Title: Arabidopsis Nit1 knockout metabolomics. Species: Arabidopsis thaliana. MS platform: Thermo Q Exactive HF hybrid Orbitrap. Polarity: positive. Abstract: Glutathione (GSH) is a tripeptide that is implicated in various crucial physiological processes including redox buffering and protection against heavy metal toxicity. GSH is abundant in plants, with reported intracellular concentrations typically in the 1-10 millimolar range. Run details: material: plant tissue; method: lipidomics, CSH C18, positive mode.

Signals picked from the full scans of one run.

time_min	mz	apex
3.20	787.4929	1.3e6
3.20	985.5720	9.8e5
3.20	150.3536	9.5e5
3.20	855.4315	7.2e5
3.20	150.3575	6.6e5
3.20	491.3528	6.6e5
3.20	843.5237	5.7e5
3.20	385.3110	5.0e5
3.21	796.5496	4.3e6
3.21	310.3109	3.3e6
3.21	457.2874	1.2e6
3.21	833.4500	1.1e6
3.21	784.5132	7.6e5
3.21	951.5674	4.9e5
3.22	666.4719	2.4e6
3.22	722.4770	6.4e5
3.22	688.4543	6.0e5
3.23	301.1413	2.2e6
3.23	325.2209	5.7e5
3.23	340.3216	2.2e6
3.23	820.5502	2.0e6
3.23	436.3427	1.9e6
3.23	806.4574	1.8e6
3.23	830.5552	1.6e6
3.23	813.5487	1.6e6
3.23	441.7969	1.3e6
3.23	410.7785	1.3e6
3.23	975.5669	1.2e6
3.23	433.7993	8.1e5
3.23	565.4046	7.8e5
3.23	922.5795	7.3e5
3.23	754.4670	6.6e5
3.23	850.5883	5.7e5
3.23	970.6114	5.6e5
3.23	818.5308	5.3e5
3.23	834.5257	5.0e5
3.24	181.1225	1.9e6
3.24	527.3376	1.8e6
3.24	190.6196	9.2e5
3.24	190.6251	5.6e5
